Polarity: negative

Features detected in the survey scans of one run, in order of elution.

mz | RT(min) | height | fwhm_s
130.051 | 4.70 | 2.1e5 | 43
179.057 | 4.70 | 8.2e4 | 84
107.934 | 4.70 | 5.5e4 | 15
112.040 | 4.70 | 5.3e4 | 10
129.024 | 4.70 | 5.1e4 | 7
220.179 | 4.70 | 5.0e4 | 16
147.019 | 4.70 | 5.0e4 | 9
822.583 | 4.70 | 4.9e4 | 7
305.033 | 4.70 | 4.6e4 | 4
467.055 | 4.70 | 4.3e4 | 18
235.122 | 4.70 | 4.2e4 | 4
275.041 | 4.70 | 4.2e4 | 3
420.060 | 4.72 | 1.5e5 | 29
330.028 | 4.72 | 9.9e4 | 14
333.028 | 4.72 | 6.4e4 | 15
394.053 | 4.72 | 1.2e5 | 21
425.058 | 4.72 | 8.7e4 | 31
143.035 | 4.72 | 6.7e4 | 76
175.042 | 4.72 | 5.8e4 | 9
325.005 | 4.72 | 5.1e4 | 36
488.086 | 4.72 | 4.6e4 | 24
202.012 | 4.72 | 4.4e4 | 7
639.107 | 4.72 | 4.2e4 | 21
709.074 | 4.75 | 8.5e4 | 33
481.024 | 4.75 | 8.0e4 | 39
344.068 | 4.75 | 5.9e4 | 28
345.064 | 4.76 | 2.2e5 | 68
481.101 | 4.77 | 1.1e5 | 34
88.041 | 4.77 | 6.8e4 | 49
212.835 | 4.77 | 6.2e4 | 10
247.027 | 4.77 | 5.0e4 | 10
191.011 | 4.77 | 4.4e4 | 7
260.067 | 4.77 | 4.2e4 | 27
653.103 | 4.79 | 1.6e5 | 35
125.900 | 4.79 | 9.5e4 | 16
125.025 | 4.79 | 4.7e4 | 22
171.067 | 4.79 | 4.6e4 | 9
473.037 | 4.82 | 8.3e4 | 33
100.041 | 4.82 | 6.9e4 | 33
145.009 | 4.82 | 5.9e4 | 16
466.103 | 4.84 | 4.4e4 | 60
841.158 | 4.84 | 1.5e5 | 43
288.976 | 4.84 | 8.2e4 | 27
305.069 | 4.84 | 8.0e4 | 56
840.161 | 4.84 | 7.0e4 | 34
453.108 | 4.84 | 6.8e4 | 39
425.075 | 4.84 | 6.5e4 | 16
855.172 | 4.84 | 6.4e4 | 54
257.031 | 4.84 | 6.1e4 | 9
587.092 | 4.84 | 4.9e4 | 41
412.088 | 4.84 | 4.4e4 | 36
652.106 | 4.84 | 4.2e4 | 27
189.052 | 4.84 | 4.2e4 | 16
91.040 | 4.87 | 5.3e4 | 25
194.869 | 4.87 | 4.7e4 | 30
744.559 | 4.87 | 4.6e4 | 9
185.155 | 4.87 | 4.5e4 | 39
145.051 | 4.87 | 4.5e4 | 13
84.046 | 4.87 | 4.2e4 | 6
346.059 | 4.89 | 2.3e5 | 34
368.056 | 4.89 | 1.4e5 | 30
181.051 | 4.89 | 7.2e4 | 31
902.179 | 4.89 | 4.7e4 | 13
713.125 | 4.89 | 4.6e4 | 27
168.031 | 4.89 | 4.4e4 | 31
404.089 | 4.89 | 4.3e4 | 33
137.025 | 4.92 | 6.3e4 | 66
130.993 | 4.92 | 5.7e4 | 66
112.041 | 4.92 | 4.6e4 | 22
129.014 | 4.94 | 7.4e4 | 24
219.052 | 4.94 | 5.3e4 | 30
915.193 | 4.97 | 8.8e4 | 39
447.096 | 4.97 | 8.2e4 | 78
266.067 | 4.97 | 7.9e4 | 9
245.078 | 4.97 | 7.8e4 | 25
157.087 | 4.97 | 7.6e4 | 86
191.011 | 4.97 | 5.5e4 | 21
914.195 | 4.97 | 4.8e4 | 9
551.107 | 4.99 | 6.9e4 | 66
141.067 | 4.99 | 5.1e4 | 22
129.039 | 4.99 | 4.6e4 | 13
388.070 | 4.99 | 4.4e4 | 4
76.970 | 5.02 | 1.9e5 | 263
130.051 | 5.02 | 1.8e5 | 6
153.067 | 5.02 | 6.8e4 | 30
199.025 | 5.02 | 5.7e4 | 31
171.078 | 5.04 | 4.0e5 | 22
146.046 | 5.04 | 2.8e5 | 70
98.025 | 5.04 | 2.1e5 | 116
901.177 | 5.04 | 9.7e4 | 40
125.900 | 5.04 | 6.3e4 | 7
428.069 | 5.04 | 6.0e4 | 27
109.041 | 5.07 | 6.1e4 | 46
795.149 | 5.07 | 5.6e4 | 31
158.046 | 5.07 | 4.4e4 | 6
319.049 | 5.12 | 1.8e5 | 35
347.043 | 5.12 | 1.3e5 | 21
238.979 | 5.12 | 5.6e4 | 6
318.053 | 5.12 | 5.5e4 | 7
371.976 | 5.12 | 5.0e4 | 40
900.179 | 5.12 | 4.5e4 | 15
125.036 | 5.14 | 5.4e4 | 63
883.166 | 5.14 | 4.5e4 | 10
189.052 | 5.14 | 4.2e4 | 19
236.005 | 5.17 | 1.1e5 | 24
191.029 | 5.17 | 5.7e4 | 9
205.160 | 5.17 | 5.1e4 | 49
220.179 | 5.17 | 4.8e4 | 10
103.999 | 5.17 | 4.2e4 | 19
277.021 | 5.19 | 1.5e5 | 22
122.025 | 5.22 | 4.7e4 | 6
131.091 | 5.24 | 4.2e5 | 54
136.101 | 5.24 | 1.3e5 | 54
126.020 | 5.24 | 8.8e4 | 104
114.020 | 5.27 | 2.3e5 | 104
86.025 | 5.27 | 8.0e4 | 61
210.983 | 5.27 | 6.1e4 | 12
186.041 | 5.27 | 4.7e4 | 16
129.039 | 5.27 | 4.7e4 | 6
276.012 | 5.27 | 4.6e4 | 6
145.051 | 5.27 | 4.6e4 | 37
130.082 | 5.27 | 4.3e4 | 7
130.051 | 5.29 | 1.3e5 | 19
191.011 | 5.29 | 7.4e4 | 15
145.034 | 5.29 | 5.8e4 | 31
96.009 | 5.29 | 5.6e4 | 48
129.058 | 5.29 | 5.5e4 | 6
129.014 | 5.32 | 9.3e4 | 16
172.958 | 5.32 | 8.4e4 | 18
404.065 | 5.32 | 7.2e4 | 18
293.998 | 5.32 | 5.8e4 | 73
103.040 | 5.32 | 4.6e4 | 33
372.972 | 5.34 | 1.9e5 | 51
129.024 | 5.34 | 7.9e4 | 36
169.099 | 5.34 | 7.9e4 | 69
100.986 | 5.34 | 6.0e4 | 69
294.994 | 5.37 | 2.3e5 | 88
291.053 | 5.37 | 1.2e5 | 30
536.096 | 5.37 | 6.8e4 | 27
305.033 | 5.37 | 4.4e4 | 12
345.028 | 5.39 | 4.9e5 | 62
344.032 | 5.39 | 1.2e5 | 59
272.042 | 5.39 | 8.5e4 | 48
191.012 | 5.39 | 7.8e4 | 21
104.036 | 5.39 | 5.1e4 | 21
225.052 | 5.39 | 4.3e4 | 7
129.015 | 5.44 | 7.7e4 | 9
171.067 | 5.47 | 5.9e4 | 48
848.608 | 5.47 | 4.7e4 | 7
112.041 | 5.47 | 4.6e4 | 13
140.036 | 5.47 | 4.2e4 | 18
196.867 | 5.49 | 4.4e4 | 10
260.029 | 5.51 | 1.9e5 | 33
303.498 | 5.51 | 5.8e4 | 10
541.051 | 5.51 | 5.1e4 | 27
405.049 | 5.52 | 2.4e5 | 36
351.039 | 5.52 | 1.9e5 | 33
520.072 | 5.52 | 8.6e4 | 27
318.065 | 5.52 | 8.4e4 | 31
260.035 | 5.52 | 8.0e4 | 27
191.029 | 5.52 | 7.2e4 | 7
350.043 | 5.52 | 5.7e4 | 18
346.031 | 5.52 | 5.7e4 | 12
146.025 | 5.52 | 5.6e4 | 33
380.037 | 5.52 | 4.8e4 | 19
379.017 | 5.52 | 4.6e4 | 19
173.027 | 5.52 | 4.2e4 | 19
172.958 | 5.54 | 5.9e4 | 9
185.082 | 5.54 | 5.1e4 | 24
379.034 | 5.57 | 3.4e5 | 40
171.042 | 5.57 | 1.7e5 | 30
244.047 | 5.57 | 1.2e5 | 29
378.037 | 5.57 | 1.1e5 | 19
317.033 | 5.57 | 9.8e4 | 31
378.049 | 5.57 | 8.4e4 | 13
577.124 | 5.57 | 7.3e4 | 33
201.041 | 5.57 | 6.9e4 | 34
366.352 | 5.57 | 5.4e4 | 12
367.018 | 5.57 | 5.3e4 | 6
103.040 | 5.57 | 5.2e4 | 18
261.006 | 5.57 | 4.2e4 | 9
519.068 | 5.59 | 2.0e5 | 33
188.029 | 5.59 | 7.0e4 | 19
130.051 | 5.59 | 6.8e4 | 7
112.999 | 5.59 | 5.2e4 | 16
176.029 | 5.59 | 4.6e4 | 40
466.055 | 5.62 | 4.9e4 | 18
261.062 | 5.64 | 2.0e5 | 38
433.081 | 5.64 | 6.8e4 | 24
461.075 | 5.64 | 1.3e5 | 24
125.900 | 5.64 | 6.1e4 | 10
901.176 | 5.64 | 4.4e4 | 6
191.011 | 5.67 | 1.1e5 | 21
391.054 | 5.67 | 8.2e4 | 16
189.052 | 5.67 | 5.2e4 | 21
107.934 | 5.67 | 4.8e4 | 6
129.014 | 5.69 | 1.2e5 | 21
131.085 | 5.69 | 6.3e4 | 16
190.008 | 5.72 | 5.1e4 | 27
160.062 | 5.74 | 1.3e5 | 88
